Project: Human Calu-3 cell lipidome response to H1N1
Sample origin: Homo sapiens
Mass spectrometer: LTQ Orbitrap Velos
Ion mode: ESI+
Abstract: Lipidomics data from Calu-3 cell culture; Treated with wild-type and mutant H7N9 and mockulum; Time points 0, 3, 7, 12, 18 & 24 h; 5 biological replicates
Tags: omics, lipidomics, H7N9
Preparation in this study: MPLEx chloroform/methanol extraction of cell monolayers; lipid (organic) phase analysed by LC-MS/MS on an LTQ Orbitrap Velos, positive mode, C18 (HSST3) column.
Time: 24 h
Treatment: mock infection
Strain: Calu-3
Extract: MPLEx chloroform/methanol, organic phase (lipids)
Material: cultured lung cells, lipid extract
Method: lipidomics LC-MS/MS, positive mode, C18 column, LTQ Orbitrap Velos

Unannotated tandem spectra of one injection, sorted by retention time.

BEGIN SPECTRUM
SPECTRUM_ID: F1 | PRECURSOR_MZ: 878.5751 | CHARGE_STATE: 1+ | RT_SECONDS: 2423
* mz 184.073 ab 999
* mz 286.990 ab 848
* mz 304.999 ab 47
* mz 368.042 ab 32
* mz 456.085 ab 45
* mz 596.915 ab 42
* mz 609.728 ab 34
END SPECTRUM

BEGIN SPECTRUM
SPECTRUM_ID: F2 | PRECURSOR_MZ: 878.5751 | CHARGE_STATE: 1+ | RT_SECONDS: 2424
* mz 287.001 ab 999
* mz 366.104 ab 122
* mz 383.806 ab 72
* mz 509.361 ab 83
* mz 550.215 ab 112
* mz 567.253 ab 135
* mz 622.033 ab 75
* mz 623.260 ab 88
* mz 636.353 ab 146
* mz 638.456 ab 80
* mz 706.591 ab 150
* mz 725.583 ab 79
* mz 781.040 ab 173
* mz 816.668 ab 123
* mz 819.714 ab 106
* mz 853.053 ab 120
* mz 860.849 ab 80
* mz 861.551 ab 117
END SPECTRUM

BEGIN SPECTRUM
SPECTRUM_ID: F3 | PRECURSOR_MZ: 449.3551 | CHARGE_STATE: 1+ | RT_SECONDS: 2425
* mz 83.100 ab 109
* mz 99.069 ab 195
* mz 141.126 ab 606
* mz 142.111 ab 596
* mz 143.139 ab 181
* mz 289.328 ab 292
* mz 290.150 ab 356
* mz 291.150 ab 601
* mz 307.274 ab 158
* mz 308.163 ab 945
* mz 309.207 ab 999
* mz 391.173 ab 62
* mz 393.189 ab 179
* mz 407.748 ab 74
* mz 413.468 ab 98
* mz 417.353 ab 78
* mz 431.463 ab 466
* mz 432.353 ab 199
END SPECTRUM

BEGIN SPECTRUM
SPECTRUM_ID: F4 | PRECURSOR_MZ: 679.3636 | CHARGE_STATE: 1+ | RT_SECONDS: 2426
* mz 133.086 ab 81
* mz 137.157 ab 34
* mz 144.972 ab 30
* mz 184.073 ab 999
* mz 185.077 ab 141
* mz 186.078 ab 40
* mz 263.238 ab 36
* mz 265.212 ab 35
* mz 301.980 ab 35
* mz 307.263 ab 281
* mz 308.267 ab 48
* mz 309.278 ab 775
* mz 310.282 ab 112
* mz 325.273 ab 82
* mz 466.750 ab 29
* mz 469.199 ab 35
* mz 621.339 ab 60
* mz 664.239 ab 37
END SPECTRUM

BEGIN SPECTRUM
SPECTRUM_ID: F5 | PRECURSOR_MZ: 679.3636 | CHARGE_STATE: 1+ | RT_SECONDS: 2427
* mz 245.145 ab 102
* mz 263.179 ab 159
* mz 309.301 ab 999
* mz 310.035 ab 122
* mz 325.260 ab 290
* mz 354.360 ab 62
* mz 370.222 ab 139
* mz 396.227 ab 52
* mz 513.560 ab 70
* mz 525.933 ab 63
* mz 554.719 ab 146
* mz 557.414 ab 69
* mz 578.348 ab 67
* mz 582.539 ab 132
* mz 608.292 ab 210
* mz 660.440 ab 77
* mz 661.704 ab 197
* mz 668.365 ab 70
END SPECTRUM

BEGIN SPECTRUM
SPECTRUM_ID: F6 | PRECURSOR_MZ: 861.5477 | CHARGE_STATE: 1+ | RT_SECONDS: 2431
* mz 315.111 ab 537
* mz 319.815 ab 183
* mz 471.497 ab 317
* mz 516.609 ab 255
* mz 522.978 ab 411
* mz 561.343 ab 257
* mz 569.629 ab 217
* mz 577.694 ab 487
* mz 598.366 ab 319
* mz 642.149 ab 222
* mz 654.699 ab 516
* mz 699.660 ab 184
* mz 717.562 ab 457
* mz 761.830 ab 999
* mz 789.319 ab 474
* mz 843.353 ab 465
* mz 843.987 ab 589
* mz 854.458 ab 414
END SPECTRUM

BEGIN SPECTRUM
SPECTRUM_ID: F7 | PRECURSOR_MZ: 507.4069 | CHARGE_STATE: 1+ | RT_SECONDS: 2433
* mz 183.118 ab 74
* mz 225.002 ab 171
* mz 239.304 ab 155
* mz 255.224 ab 125
* mz 267.236 ab 169
* mz 311.300 ab 75
* mz 368.190 ab 78
* mz 425.957 ab 68
* mz 447.334 ab 171
* mz 449.254 ab 84
* mz 451.307 ab 999
* mz 461.345 ab 80
* mz 465.268 ab 108
* mz 472.223 ab 156
* mz 477.267 ab 182
* mz 489.439 ab 877
* mz 491.303 ab 191
* mz 501.888 ab 300
END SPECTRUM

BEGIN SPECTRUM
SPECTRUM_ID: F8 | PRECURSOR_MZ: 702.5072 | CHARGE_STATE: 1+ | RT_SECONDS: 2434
* mz 184.108 ab 999
* mz 185.194 ab 59
* mz 261.076 ab 103
* mz 334.060 ab 62
* mz 364.129 ab 128
* mz 420.292 ab 81
* mz 438.524 ab 116
* mz 467.389 ab 125
* mz 485.259 ab 257
* mz 518.241 ab 73
* mz 541.241 ab 64
* mz 545.534 ab 136
* mz 591.474 ab 86
* mz 623.366 ab 102
* mz 643.429 ab 183
* mz 657.329 ab 83
* mz 685.513 ab 153
* mz 688.328 ab 78
END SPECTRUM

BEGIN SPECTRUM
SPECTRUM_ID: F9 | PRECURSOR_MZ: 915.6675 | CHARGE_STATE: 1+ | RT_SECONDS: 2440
* mz 321.347 ab 485
* mz 541.253 ab 294
* mz 550.324 ab 401
* mz 577.291 ab 312
* mz 633.246 ab 429
* mz 666.610 ab 472
* mz 673.753 ab 335
* mz 743.734 ab 315
* mz 803.379 ab 416
* mz 822.396 ab 999
* mz 837.421 ab 361
* mz 839.728 ab 466
* mz 856.826 ab 316
* mz 871.662 ab 323
* mz 874.263 ab 815
* mz 882.173 ab 805
* mz 897.703 ab 379
* mz 906.495 ab 799
END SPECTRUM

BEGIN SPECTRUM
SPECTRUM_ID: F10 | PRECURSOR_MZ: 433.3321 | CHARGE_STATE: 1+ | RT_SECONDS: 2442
* mz 85.079 ab 106
* mz 127.140 ab 328
* mz 141.104 ab 261
* mz 148.998 ab 174
* mz 210.954 ab 158
* mz 275.132 ab 768
* mz 277.210 ab 39
* mz 289.201 ab 797
* mz 293.219 ab 123
* mz 307.187 ab 156
* mz 318.865 ab 173
* mz 320.951 ab 999
* mz 321.939 ab 105
* mz 322.919 ab 816
* mz 323.907 ab 47
* mz 377.210 ab 98
* mz 415.439 ab 68
* mz 416.291 ab 67
END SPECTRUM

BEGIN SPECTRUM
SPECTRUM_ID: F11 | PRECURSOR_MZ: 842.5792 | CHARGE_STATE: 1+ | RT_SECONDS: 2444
* mz 415.416 ab 429
* mz 449.323 ab 999
* mz 450.342 ab 927
* mz 463.481 ab 480
* mz 487.349 ab 879
* mz 518.435 ab 376
* mz 622.603 ab 722
* mz 630.339 ab 297
* mz 654.760 ab 474
* mz 655.763 ab 383
* mz 755.564 ab 529
* mz 783.457 ab 418
* mz 784.613 ab 566
* mz 798.607 ab 514
* mz 806.675 ab 283
* mz 808.953 ab 579
* mz 810.770 ab 415
* mz 824.634 ab 644
END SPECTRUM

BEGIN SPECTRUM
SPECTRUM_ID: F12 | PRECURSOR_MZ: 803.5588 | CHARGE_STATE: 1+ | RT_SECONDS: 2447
* mz 184.080 ab 299
* mz 219.103 ab 965
* mz 220.092 ab 551
* mz 221.215 ab 121
* mz 450.101 ab 27
* mz 482.430 ab 73
* mz 483.481 ab 74
* mz 551.392 ab 27
* mz 585.247 ab 30
* mz 617.651 ab 40
* mz 662.550 ab 32
* mz 729.906 ab 29
* mz 730.595 ab 152
* mz 745.958 ab 29
* mz 747.541 ab 27
* mz 785.665 ab 458
* mz 786.551 ab 999
* mz 787.398 ab 33
END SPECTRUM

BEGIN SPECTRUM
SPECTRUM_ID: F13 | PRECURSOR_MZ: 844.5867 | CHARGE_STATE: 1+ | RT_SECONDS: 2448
* mz 184.000 ab 218
* mz 264.331 ab 62
* mz 502.396 ab 61
* mz 520.447 ab 68
* mz 650.541 ab 104
* mz 659.630 ab 939
* mz 671.588 ab 149
* mz 672.542 ab 999
* mz 690.579 ab 81
* mz 732.447 ab 191
* mz 746.487 ab 79
* mz 784.505 ab 94
* mz 785.562 ab 118
* mz 788.507 ab 892
* mz 808.732 ab 103
* mz 826.171 ab 221
* mz 826.825 ab 414
* mz 827.785 ab 85
END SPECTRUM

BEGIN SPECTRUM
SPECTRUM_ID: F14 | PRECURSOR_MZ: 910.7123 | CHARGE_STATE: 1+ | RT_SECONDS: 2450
* mz 282.951 ab 104
* mz 284.933 ab 66
* mz 518.280 ab 51
* mz 602.321 ab 85
* mz 627.841 ab 75
* mz 629.578 ab 97
* mz 648.794 ab 137
* mz 649.570 ab 603
* mz 650.649 ab 210
* mz 651.546 ab 999
* mz 666.414 ab 69
* mz 669.529 ab 100
* mz 693.355 ab 91
* mz 851.070 ab 74
* mz 893.625 ab 194
* mz 894.479 ab 55
* mz 902.468 ab 50
* mz 910.700 ab 69
END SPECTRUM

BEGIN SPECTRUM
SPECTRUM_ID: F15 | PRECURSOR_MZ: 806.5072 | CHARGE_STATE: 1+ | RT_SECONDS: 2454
* mz 241.109 ab 49
* mz 370.152 ab 387
* mz 588.373 ab 774
* mz 806.499 ab 999
END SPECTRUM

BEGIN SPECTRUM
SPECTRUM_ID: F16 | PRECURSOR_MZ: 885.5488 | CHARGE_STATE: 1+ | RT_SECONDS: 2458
* mz 282.975 ab 211
* mz 284.017 ab 56
* mz 285.075 ab 123
* mz 343.322 ab 27
* mz 392.276 ab 24
* mz 449.220 ab 34
* mz 531.580 ab 50
* mz 547.233 ab 20
* mz 601.783 ab 32
* mz 602.762 ab 61
* mz 603.659 ab 112
* mz 623.617 ab 41
* mz 624.698 ab 161
* mz 625.629 ab 999
* mz 666.568 ab 29
* mz 713.432 ab 46
* mz 867.729 ab 74
* mz 868.905 ab 30
END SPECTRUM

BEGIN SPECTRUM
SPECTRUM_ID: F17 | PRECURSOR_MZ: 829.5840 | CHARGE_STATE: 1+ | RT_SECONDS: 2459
* mz 124.999 ab 35
* mz 172.948 ab 36
* mz 184.073 ab 999
* mz 185.076 ab 103
* mz 189.915 ab 46
* mz 219.174 ab 721
* mz 299.175 ab 39
* mz 568.744 ab 40
* mz 594.916 ab 37
* mz 771.470 ab 36
END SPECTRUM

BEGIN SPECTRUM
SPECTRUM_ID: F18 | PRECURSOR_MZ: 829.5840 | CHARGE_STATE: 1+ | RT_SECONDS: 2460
* mz 195.081 ab 122
* mz 364.651 ab 287
* mz 388.338 ab 528
* mz 410.385 ab 286
* mz 424.139 ab 159
* mz 488.531 ab 107
* mz 491.220 ab 200
* mz 612.139 ab 626
* mz 614.584 ab 172
* mz 647.846 ab 329
* mz 683.894 ab 182
* mz 786.667 ab 260
* mz 811.479 ab 999
END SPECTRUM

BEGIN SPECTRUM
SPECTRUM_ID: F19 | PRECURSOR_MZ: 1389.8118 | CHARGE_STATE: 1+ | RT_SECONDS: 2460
* mz 435.382 ab 160
* mz 517.335 ab 236
* mz 788.864 ab 165
* mz 798.103 ab 313
* mz 929.642 ab 158
* mz 943.391 ab 76
* mz 998.370 ab 85
* mz 1110.311 ab 75
* mz 1133.743 ab 76
* mz 1170.704 ab 999
* mz 1171.488 ab 638
* mz 1277.900 ab 238
* mz 1329.056 ab 109
* mz 1330.485 ab 378
* mz 1337.492 ab 161
* mz 1361.728 ab 113
* mz 1370.988 ab 144
* mz 1388.148 ab 158
END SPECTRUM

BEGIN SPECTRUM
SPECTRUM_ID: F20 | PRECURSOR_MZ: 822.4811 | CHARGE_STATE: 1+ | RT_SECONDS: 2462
* mz 184.014 ab 86
* mz 300.092 ab 185
* mz 386.148 ab 114
* mz 404.098 ab 137
* mz 454.427 ab 99
* mz 483.220 ab 169
* mz 518.472 ab 464
* mz 527.528 ab 129
* mz 604.414 ab 999
* mz 624.651 ab 90
* mz 634.744 ab 118
* mz 650.406 ab 87
* mz 742.424 ab 136
* mz 762.453 ab 100
* mz 763.659 ab 168
* mz 786.711 ab 124
* mz 789.443 ab 183
* mz 804.552 ab 349
END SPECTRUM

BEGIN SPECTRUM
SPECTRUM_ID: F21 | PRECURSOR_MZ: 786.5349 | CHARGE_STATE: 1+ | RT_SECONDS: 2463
* mz 184.023 ab 999
* mz 186.084 ab 367
* mz 513.826 ab 278
* mz 567.198 ab 529
* mz 568.078 ab 585
* mz 572.367 ab 566
* mz 603.693 ab 302
* mz 631.547 ab 492
* mz 636.728 ab 466
* mz 646.270 ab 550
* mz 698.484 ab 299
* mz 720.475 ab 508
* mz 726.634 ab 331
* mz 727.617 ab 428
* mz 740.989 ab 629
* mz 758.925 ab 440
* mz 768.714 ab 386
* mz 780.748 ab 582
END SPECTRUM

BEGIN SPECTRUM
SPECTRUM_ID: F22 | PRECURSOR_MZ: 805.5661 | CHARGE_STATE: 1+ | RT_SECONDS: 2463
* mz 152.007 ab 293
* mz 219.174 ab 224
* mz 241.156 ab 227
* mz 370.173 ab 999
* mz 588.341 ab 622
END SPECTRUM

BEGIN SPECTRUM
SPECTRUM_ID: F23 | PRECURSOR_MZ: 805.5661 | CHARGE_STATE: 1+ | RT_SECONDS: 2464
* mz 241.112 ab 71
* mz 370.124 ab 471
* mz 588.361 ab 999
END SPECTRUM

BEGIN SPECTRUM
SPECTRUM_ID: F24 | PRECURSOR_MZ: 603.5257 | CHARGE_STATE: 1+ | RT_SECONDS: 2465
* mz 135.175 ab 139
* mz 149.092 ab 104
* mz 163.053 ab 121
* mz 164.200 ab 118
* mz 190.232 ab 97
* mz 247.224 ab 219
* mz 263.317 ab 361
* mz 264.320 ab 385
* mz 265.279 ab 999
* mz 266.253 ab 590
* mz 267.220 ab 236
* mz 319.193 ab 331
* mz 320.313 ab 554
* mz 321.341 ab 435
* mz 322.366 ab 227
* mz 528.635 ab 150
* mz 529.543 ab 594
* mz 547.671 ab 183
END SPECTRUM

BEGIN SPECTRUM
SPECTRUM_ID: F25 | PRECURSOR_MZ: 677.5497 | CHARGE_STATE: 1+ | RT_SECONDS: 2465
* mz 125.000 ab 56
* mz 184.073 ab 999
* mz 185.077 ab 281
* mz 186.077 ab 125
END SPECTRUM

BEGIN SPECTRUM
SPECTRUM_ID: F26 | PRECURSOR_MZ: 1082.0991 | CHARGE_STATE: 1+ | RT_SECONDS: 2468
* mz 501.547 ab 24
* mz 573.319 ab 55
* mz 601.219 ab 404
* mz 864.348 ab 55
* mz 958.002 ab 20
* mz 1062.394 ab 63
* mz 1064.134 ab 215
* mz 1065.142 ab 999
* mz 1065.836 ab 67
END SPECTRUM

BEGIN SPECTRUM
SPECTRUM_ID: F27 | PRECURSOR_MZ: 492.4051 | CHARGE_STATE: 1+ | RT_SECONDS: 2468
* mz 135.085 ab 54
* mz 162.922 ab 31
* mz 228.223 ab 50
* mz 236.249 ab 515
* mz 254.211 ab 61
* mz 264.256 ab 599
* mz 265.333 ab 38
* mz 358.780 ab 33
* mz 391.322 ab 82
* mz 437.221 ab 20
* mz 462.493 ab 180
* mz 471.171 ab 29
* mz 474.512 ab 999
END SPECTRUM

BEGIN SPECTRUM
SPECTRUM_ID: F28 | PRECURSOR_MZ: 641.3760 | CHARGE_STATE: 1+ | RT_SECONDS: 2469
* mz 191.181 ab 138
* mz 194.954 ab 999
* mz 341.152 ab 215
* mz 372.070 ab 158
* mz 404.370 ab 126
* mz 432.382 ab 124
* mz 439.270 ab 196
* mz 467.551 ab 121
* mz 496.367 ab 164
* mz 517.545 ab 392
* mz 595.291 ab 190
* mz 596.383 ab 183
* mz 597.455 ab 230
* mz 599.061 ab 336
* mz 605.285 ab 308
* mz 622.555 ab 154
* mz 623.592 ab 973
* mz 624.565 ab 174
END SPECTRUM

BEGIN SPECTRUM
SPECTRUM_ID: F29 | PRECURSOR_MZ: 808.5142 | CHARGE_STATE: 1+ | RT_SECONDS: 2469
* mz 152.007 ab 71
* mz 153.011 ab 8
* mz 184.073 ab 11
* mz 219.174 ab 31
* mz 220.178 ab 26
* mz 221.181 ab 6
* mz 241.156 ab 32
* mz 242.159 ab 26
* mz 243.163 ab 6
* mz 370.174 ab 108
* mz 371.177 ab 131
* mz 372.179 ab 54
* mz 588.341 ab 18
* mz 589.343 ab 74
* mz 590.346 ab 95
* mz 808.514 ab 999
END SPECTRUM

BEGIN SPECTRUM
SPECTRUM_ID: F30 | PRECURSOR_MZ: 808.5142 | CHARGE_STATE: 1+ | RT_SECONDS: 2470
* mz 241.064 ab 73
* mz 242.163 ab 58
* mz 370.140 ab 359
* mz 371.133 ab 429
* mz 372.138 ab 183
* mz 588.376 ab 203
* mz 589.365 ab 790
* mz 590.363 ab 999
* mz 749.626 ab 22
END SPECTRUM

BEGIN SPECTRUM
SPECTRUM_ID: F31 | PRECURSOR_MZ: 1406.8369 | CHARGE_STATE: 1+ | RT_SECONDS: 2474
* mz 330.861 ab 243
* mz 436.451 ab 248
* mz 654.370 ab 508
* mz 737.598 ab 440
* mz 764.060 ab 679
* mz 796.648 ab 271
* mz 905.652 ab 294
* mz 914.927 ab 293
* mz 915.666 ab 386
* mz 1083.555 ab 441
* mz 1167.076 ab 249
* mz 1260.926 ab 313
* mz 1321.629 ab 377
* mz 1347.269 ab 282
* mz 1369.438 ab 225
* mz 1374.206 ab 554
* mz 1389.265 ab 747
* mz 1406.850 ab 999
END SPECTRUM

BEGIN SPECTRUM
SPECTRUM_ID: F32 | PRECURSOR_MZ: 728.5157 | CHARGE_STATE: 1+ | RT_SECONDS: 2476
* mz 165.887 ab 31
* mz 184.051 ab 999
* mz 284.194 ab 67
* mz 389.313 ab 68
* mz 455.213 ab 76
* mz 465.775 ab 57
* mz 468.518 ab 89
* mz 474.089 ab 35
* mz 500.347 ab 27
* mz 511.369 ab 53
* mz 548.299 ab 87
* mz 584.379 ab 64
* mz 613.393 ab 102
* mz 669.637 ab 247
* mz 685.815 ab 24
* mz 686.573 ab 114
* mz 687.548 ab 38
* mz 691.851 ab 41
END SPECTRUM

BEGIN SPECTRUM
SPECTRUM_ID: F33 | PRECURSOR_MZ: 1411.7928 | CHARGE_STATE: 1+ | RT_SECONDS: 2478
* mz 388.121 ab 25
* mz 550.173 ab 52
* mz 696.234 ab 7
* mz 884.607 ab 104
* mz 885.611 ab 6
* mz 892.288 ab 6
* mz 1046.659 ab 85
* mz 1047.655 ab 7
* mz 1249.720 ab 8
* mz 1265.739 ab 9
* mz 1298.359 ab 6
* mz 1411.791 ab 999
END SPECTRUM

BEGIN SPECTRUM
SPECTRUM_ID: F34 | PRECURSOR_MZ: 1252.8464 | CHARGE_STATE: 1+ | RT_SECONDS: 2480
* mz 403.692 ab 108
* mz 485.422 ab 126
* mz 641.680 ab 368
* mz 678.616 ab 90
* mz 805.553 ab 478
* mz 820.215 ab 122
* mz 899.352 ab 224
* mz 953.482 ab 116
* mz 971.595 ab 124
* mz 991.563 ab 345
* mz 1069.928 ab 148
* mz 1132.695 ab 272
* mz 1137.016 ab 261
* mz 1192.546 ab 272
* mz 1220.677 ab 227
* mz 1222.793 ab 485
* mz 1234.531 ab 480
* mz 1235.433 ab 999
END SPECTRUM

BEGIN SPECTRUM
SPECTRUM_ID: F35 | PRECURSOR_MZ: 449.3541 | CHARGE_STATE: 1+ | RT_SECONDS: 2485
* mz 129.156 ab 84
* mz 141.161 ab 913
* mz 142.121 ab 873
* mz 143.087 ab 266
* mz 148.984 ab 86
* mz 287.718 ab 34
* mz 289.159 ab 488
* mz 290.162 ab 999
* mz 291.218 ab 787
* mz 293.248 ab 35
* mz 305.170 ab 41
* mz 307.231 ab 283
* mz 308.108 ab 415
* mz 309.249 ab 713
* mz 319.008 ab 47
* mz 389.276 ab 80
* mz 431.285 ab 154
* mz 432.248 ab 95
END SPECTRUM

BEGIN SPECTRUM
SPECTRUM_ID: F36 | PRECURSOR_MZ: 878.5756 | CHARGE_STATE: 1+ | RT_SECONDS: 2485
* mz 183.979 ab 118
* mz 286.990 ab 999
* mz 426.054 ab 100
* mz 617.544 ab 150
* mz 619.474 ab 141
* mz 621.920 ab 138
* mz 660.456 ab 226
* mz 661.487 ab 131
* mz 679.283 ab 412
* mz 693.564 ab 279
* mz 695.898 ab 130
* mz 704.511 ab 179
* mz 709.582 ab 187
* mz 765.494 ab 123
* mz 791.575 ab 555
* mz 819.607 ab 350
* mz 834.245 ab 139
* mz 861.734 ab 655
END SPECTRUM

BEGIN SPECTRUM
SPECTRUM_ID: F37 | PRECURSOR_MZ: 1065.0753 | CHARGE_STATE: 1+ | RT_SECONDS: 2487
* mz 517.095 ab 164
* mz 573.238 ab 513
* mz 601.264 ab 401
* mz 650.879 ab 156
* mz 695.201 ab 386
* mz 729.267 ab 203
* mz 796.713 ab 156
* mz 809.054 ab 167
* mz 847.290 ab 249
* mz 933.466 ab 318
* mz 962.878 ab 293
* mz 975.905 ab 163
* mz 980.995 ab 202
* mz 1004.728 ab 231
* mz 1027.559 ab 429
* mz 1039.302 ab 148
* mz 1047.669 ab 999
* mz 1062.552 ab 208
END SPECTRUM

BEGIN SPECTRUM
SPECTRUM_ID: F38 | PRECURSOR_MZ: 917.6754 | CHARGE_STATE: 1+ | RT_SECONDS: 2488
* mz 207.102 ab 164
* mz 287.019 ab 355
* mz 469.402 ab 156
* mz 470.816 ab 166
* mz 650.068 ab 166
* mz 653.487 ab 406
* mz 662.207 ab 219
* mz 712.276 ab 195
* mz 755.762 ab 226
* mz 756.697 ab 202
* mz 785.777 ab 209
* mz 830.609 ab 309
* mz 857.624 ab 165
* mz 858.361 ab 160
* mz 881.489 ab 687
* mz 884.114 ab 188
* mz 899.655 ab 999
* mz 900.480 ab 373
END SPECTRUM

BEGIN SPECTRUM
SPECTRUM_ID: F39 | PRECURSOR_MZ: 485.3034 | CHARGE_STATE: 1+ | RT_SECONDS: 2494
* mz 221.143 ab 643
* mz 282.175 ab 999
* mz 306.173 ab 866
* mz 307.315 ab 726
* mz 357.258 ab 545
* mz 387.145 ab 346
* mz 391.311 ab 635
* mz 418.421 ab 334
* mz 426.215 ab 803
* mz 429.183 ab 376
* mz 439.339 ab 994
* mz 441.179 ab 551
* mz 443.442 ab 530
* mz 450.758 ab 368
* mz 457.478 ab 332
* mz 467.296 ab 376
* mz 470.244 ab 609
* mz 475.228 ab 374
END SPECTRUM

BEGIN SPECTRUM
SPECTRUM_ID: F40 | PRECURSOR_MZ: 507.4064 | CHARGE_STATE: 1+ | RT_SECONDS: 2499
* mz 213.248 ab 93
* mz 247.239 ab 91
* mz 264.928 ab 71
* mz 283.086 ab 84
* mz 377.358 ab 78
* mz 409.361 ab 117
* mz 418.306 ab 98
* mz 423.723 ab 72
* mz 448.362 ab 139
* mz 449.489 ab 107
* mz 459.332 ab 67
* mz 461.207 ab 67
* mz 463.324 ab 102
* mz 471.457 ab 216
* mz 489.422 ab 999
* mz 490.222 ab 284
* mz 491.208 ab 132
* mz 499.061 ab 132
END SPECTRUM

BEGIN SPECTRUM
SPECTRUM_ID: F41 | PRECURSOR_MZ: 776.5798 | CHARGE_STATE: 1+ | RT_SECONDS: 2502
* mz 184.062 ab 276
* mz 420.151 ab 47
* mz 468.461 ab 88
* mz 492.345 ab 111
* mz 504.541 ab 322
* mz 522.414 ab 999
* mz 535.272 ab 65
* mz 631.569 ab 48
* mz 676.747 ab 72
* mz 691.623 ab 53
* mz 697.593 ab 185
* mz 715.685 ab 52
* mz 717.309 ab 148
* mz 730.595 ab 71
* mz 733.061 ab 127
* mz 733.718 ab 83
* mz 755.562 ab 64
* mz 758.758 ab 355
END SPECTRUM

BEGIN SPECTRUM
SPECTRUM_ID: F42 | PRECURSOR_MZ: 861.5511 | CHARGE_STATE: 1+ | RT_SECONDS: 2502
* mz 298.939 ab 197
* mz 505.361 ab 605
* mz 531.215 ab 288
* mz 533.423 ab 185
* mz 537.341 ab 222
* mz 580.339 ab 310
* mz 581.045 ab 206
* mz 591.600 ab 200
* mz 637.677 ab 220
* mz 699.852 ab 293
* mz 732.427 ab 202
* mz 774.407 ab 300
* mz 776.746 ab 419
* mz 777.916 ab 404
* mz 801.734 ab 609
* mz 804.362 ab 282
* mz 825.478 ab 237
* mz 843.639 ab 999
END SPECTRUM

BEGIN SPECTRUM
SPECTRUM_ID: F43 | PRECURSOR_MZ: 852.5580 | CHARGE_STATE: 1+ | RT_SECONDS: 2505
* mz 184.075 ab 156
* mz 416.386 ab 71
* mz 548.634 ab 67
* mz 568.207 ab 128
* mz 588.450 ab 90
* mz 634.460 ab 235
* mz 667.565 ab 176
* mz 754.549 ab 81
* mz 765.550 ab 510
* mz 772.596 ab 88
* mz 792.657 ab 266
* mz 793.600 ab 999
* mz 794.566 ab 107
* mz 810.532 ab 97
* mz 834.043 ab 174
* mz 834.761 ab 310
* mz 837.820 ab 74
* mz 843.718 ab 134
END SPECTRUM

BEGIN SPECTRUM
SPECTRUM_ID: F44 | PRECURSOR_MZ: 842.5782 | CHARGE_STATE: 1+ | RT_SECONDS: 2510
* mz 198.912 ab 35
* mz 262.294 ab 470
* mz 265.963 ab 46
* mz 463.535 ab 67
* mz 488.422 ab 74
* mz 500.557 ab 999
* mz 502.501 ab 134
* mz 518.566 ab 440
* mz 546.052 ab 47
* mz 657.614 ab 44
* mz 662.435 ab 183
* mz 680.542 ab 481
* mz 782.754 ab 63
* mz 783.460 ab 45
* mz 792.291 ab 54
* mz 806.984 ab 83
* mz 808.877 ab 47
* mz 824.492 ab 89
END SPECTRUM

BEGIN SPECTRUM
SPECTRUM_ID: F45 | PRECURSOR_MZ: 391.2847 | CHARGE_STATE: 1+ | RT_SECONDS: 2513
* mz 113.140 ab 158
* mz 149.042 ab 999
* mz 167.051 ab 165
* mz 195.177 ab 70
* mz 250.182 ab 70
* mz 261.147 ab 407
* mz 279.152 ab 701
* mz 283.285 ab 58
* mz 293.358 ab 54
* mz 294.096 ab 45
* mz 319.279 ab 173
* mz 332.277 ab 70
* mz 333.001 ab 36
* mz 350.146 ab 27
* mz 373.376 ab 312
* mz 374.419 ab 197
* mz 391.288 ab 807
END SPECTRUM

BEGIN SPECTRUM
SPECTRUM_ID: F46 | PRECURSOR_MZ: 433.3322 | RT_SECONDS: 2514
* mz 196.244 ab 101
* mz 273.748 ab 388
* mz 277.086 ab 87
* mz 305.186 ab 313
* mz 313.319 ab 999
* mz 318.954 ab 176
* mz 320.978 ab 571
* mz 322.980 ab 342
* mz 324.015 ab 409
* mz 333.285 ab 301
* mz 336.964 ab 194
* mz 377.150 ab 247
* mz 418.183 ab 224
* mz 425.368 ab 467
END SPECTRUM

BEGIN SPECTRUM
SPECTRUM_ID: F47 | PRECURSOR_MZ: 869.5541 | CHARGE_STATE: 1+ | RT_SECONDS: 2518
* mz 283.118 ab 186
* mz 287.039 ab 285
* mz 379.261 ab 257
* mz 469.424 ab 149
* mz 607.446 ab 171
* mz 609.086 ab 188
* mz 609.725 ab 999
* mz 610.447 ab 175
* mz 650.563 ab 171
* mz 663.094 ab 137
* mz 689.436 ab 212
* mz 732.345 ab 109
* mz 765.963 ab 111
* mz 771.646 ab 332
* mz 782.646 ab 129
* mz 810.641 ab 114
* mz 833.640 ab 143
* mz 851.679 ab 422
END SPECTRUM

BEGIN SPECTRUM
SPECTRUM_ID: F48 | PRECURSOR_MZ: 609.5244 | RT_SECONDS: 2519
* mz 155.185 ab 153
* mz 175.121 ab 61
* mz 183.196 ab 80
* mz 209.064 ab 58
* mz 213.070 ab 56
* mz 223.170 ab 64
* mz 225.228 ab 307
* mz 237.227 ab 82
* mz 239.135 ab 62
* mz 253.296 ab 95
* mz 281.262 ab 999
* mz 293.255 ab 226
* mz 311.162 ab 56
* mz 353.270 ab 67
* mz 367.360 ab 71
* mz 369.259 ab 87
* mz 588.218 ab 67
* mz 592.627 ab 94
END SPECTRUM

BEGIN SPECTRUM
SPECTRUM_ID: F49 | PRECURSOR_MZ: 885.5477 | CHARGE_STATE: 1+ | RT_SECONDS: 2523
* mz 184.073 ab 401
* mz 185.076 ab 40
* mz 203.053 ab 31
* mz 265.009 ab 34
* mz 283.019 ab 999
* mz 284.022 ab 297
* mz 285.024 ab 196
* mz 287.237 ab 21
* mz 339.290 ab 60
* mz 343.261 ab 26
* mz 601.517 ab 31
* mz 602.528 ab 44
* mz 603.525 ab 166
* mz 624.503 ab 24
* mz 625.512 ab 142
END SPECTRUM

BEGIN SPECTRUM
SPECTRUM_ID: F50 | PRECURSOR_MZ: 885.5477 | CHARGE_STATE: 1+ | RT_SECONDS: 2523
* mz 283.052 ab 999
* mz 284.070 ab 130
* mz 503.424 ab 107
* mz 505.084 ab 297
* mz 602.508 ab 239
* mz 603.677 ab 229
* mz 621.510 ab 154
* mz 623.708 ab 331
* mz 624.630 ab 466
* mz 625.798 ab 814
* mz 643.659 ab 365
* mz 693.467 ab 169
* mz 731.867 ab 121
* mz 738.855 ab 118
* mz 740.599 ab 150
* mz 766.402 ab 97
* mz 857.566 ab 167
* mz 867.526 ab 348
END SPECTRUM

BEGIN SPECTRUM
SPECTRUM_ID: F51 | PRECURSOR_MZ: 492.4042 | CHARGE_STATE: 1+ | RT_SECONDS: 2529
* mz 238.298 ab 564
* mz 262.185 ab 180
* mz 294.196 ab 409
* mz 327.359 ab 331
* mz 368.219 ab 846
* mz 432.362 ab 903
* mz 447.350 ab 616
* mz 473.472 ab 999
* mz 474.357 ab 855
* mz 475.024 ab 142
END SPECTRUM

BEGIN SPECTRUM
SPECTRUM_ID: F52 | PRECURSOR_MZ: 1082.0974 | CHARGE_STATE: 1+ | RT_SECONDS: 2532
* mz 200.975 ab 68
* mz 400.709 ab 91
* mz 522.347 ab 75
* mz 623.775 ab 101
* mz 666.383 ab 72
* mz 721.184 ab 172
* mz 737.688 ab 87
* mz 847.727 ab 94
* mz 892.782 ab 86
* mz 913.576 ab 84
* mz 948.406 ab 94
* mz 972.931 ab 73
* mz 1001.861 ab 174
* mz 1019.614 ab 87
* mz 1023.551 ab 208
* mz 1037.887 ab 106
* mz 1063.738 ab 147
* mz 1064.799 ab 999
END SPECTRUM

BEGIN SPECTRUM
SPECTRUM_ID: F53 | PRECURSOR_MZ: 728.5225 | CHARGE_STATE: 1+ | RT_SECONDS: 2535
* mz 183.997 ab 999
* mz 185.100 ab 147
* mz 447.140 ab 24
* mz 465.094 ab 24
* mz 511.383 ab 168
* mz 519.212 ab 24
* mz 630.533 ab 54
* mz 669.699 ab 39
* mz 670.702 ab 32
* mz 672.388 ab 40
* mz 687.055 ab 46
* mz 687.896 ab 24
* mz 711.257 ab 44
END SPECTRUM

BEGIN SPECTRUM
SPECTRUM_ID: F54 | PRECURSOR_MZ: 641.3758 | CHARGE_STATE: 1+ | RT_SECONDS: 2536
* mz 143.067 ab 205
* mz 241.185 ab 260
* mz 349.075 ab 230
* mz 459.122 ab 999
* mz 469.443 ab 194
* mz 478.524 ab 185
* mz 517.722 ab 602
* mz 519.630 ab 201
* mz 543.439 ab 223
* mz 569.502 ab 619
* mz 578.567 ab 377
* mz 581.460 ab 183
* mz 597.547 ab 183
* mz 601.612 ab 201
* mz 609.467 ab 270
* mz 623.559 ab 767
* mz 624.555 ab 594
* mz 638.150 ab 223
END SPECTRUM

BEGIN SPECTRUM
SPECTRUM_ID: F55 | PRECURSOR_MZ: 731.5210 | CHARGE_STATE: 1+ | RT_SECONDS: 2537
* mz 91.077 ab 22
* mz 98.984 ab 32
* mz 123.116 ab 25
* mz 125.000 ab 44
* mz 155.010 ab 64
* mz 184.073 ab 999
* mz 185.077 ab 187
* mz 186.077 ab 132
* mz 192.084 ab 23
* mz 205.159 ab 37
* mz 213.923 ab 21
* mz 339.290 ab 70
* mz 380.970 ab 23
* mz 563.189 ab 57
* mz 619.257 ab 109
* mz 630.853 ab 21
* mz 674.109 ab 25
* mz 720.769 ab 21
END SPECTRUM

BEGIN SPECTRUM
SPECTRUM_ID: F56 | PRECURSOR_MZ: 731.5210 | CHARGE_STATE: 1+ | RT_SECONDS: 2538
* mz 184.065 ab 999
* mz 185.078 ab 86
* mz 311.305 ab 46
* mz 313.386 ab 91
* mz 339.317 ab 925
* mz 393.200 ab 92
* mz 419.278 ab 61
* mz 482.428 ab 49
* mz 547.226 ab 65
* mz 586.203 ab 58
* mz 609.525 ab 71
* mz 647.566 ab 38
* mz 673.459 ab 108
* mz 675.390 ab 446
* mz 676.344 ab 196
* mz 680.288 ab 62
* mz 713.603 ab 647
* mz 714.625 ab 425
END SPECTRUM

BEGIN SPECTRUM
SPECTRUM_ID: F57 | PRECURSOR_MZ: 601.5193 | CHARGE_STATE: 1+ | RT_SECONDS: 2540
* mz 161.104 ab 46
* mz 163.106 ab 63
* mz 175.123 ab 41
* mz 201.183 ab 42
* mz 239.242 ab 68
* mz 245.247 ab 74
* mz 263.246 ab 58
* mz 265.195 ab 105
* mz 271.255 ab 74
* mz 289.227 ab 80
* mz 311.301 ab 48
* mz 313.287 ab 53
* mz 319.241 ab 95
* mz 327.352 ab 44
* mz 339.291 ab 748
* mz 345.287 ab 336
* mz 527.585 ab 84
* mz 601.525 ab 999
END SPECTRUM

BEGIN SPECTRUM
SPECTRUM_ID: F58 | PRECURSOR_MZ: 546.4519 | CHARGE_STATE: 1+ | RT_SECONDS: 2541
* mz 261.199 ab 54
* mz 283.150 ab 47
* mz 312.259 ab 52
* mz 345.163 ab 140
* mz 346.185 ab 185
* mz 364.185 ab 47
* mz 390.428 ab 59
* mz 447.429 ab 175
* mz 449.920 ab 53
* mz 477.397 ab 86
* mz 484.150 ab 51
* mz 486.279 ab 61
* mz 490.501 ab 81
* mz 502.431 ab 127
* mz 510.541 ab 44
* mz 528.462 ab 517
* mz 529.437 ab 999
* mz 537.872 ab 89
END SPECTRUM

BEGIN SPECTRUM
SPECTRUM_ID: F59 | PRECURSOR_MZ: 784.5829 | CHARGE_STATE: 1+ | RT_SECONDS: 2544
* mz 183.981 ab 999
* mz 347.314 ab 208
* mz 400.243 ab 133
* mz 436.343 ab 189
* mz 440.162 ab 127
* mz 503.387 ab 188
* mz 528.183 ab 149
* mz 577.624 ab 197
* mz 579.964 ab 128
* mz 599.762 ab 365
* mz 643.551 ab 351
* mz 710.777 ab 728
* mz 711.538 ab 199
* mz 720.680 ab 164
* mz 725.599 ab 883
* mz 740.383 ab 323
* mz 741.697 ab 124
* mz 766.766 ab 129
END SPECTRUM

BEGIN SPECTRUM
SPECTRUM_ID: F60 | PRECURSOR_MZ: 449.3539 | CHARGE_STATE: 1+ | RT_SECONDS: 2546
* mz 99.125 ab 198
* mz 141.154 ab 738
* mz 142.060 ab 390
* mz 143.050 ab 192
* mz 288.263 ab 62
* mz 289.156 ab 335
* mz 290.140 ab 840
* mz 291.168 ab 999
* mz 307.272 ab 26
* mz 308.197 ab 138
* mz 309.199 ab 181
* mz 431.271 ab 62
END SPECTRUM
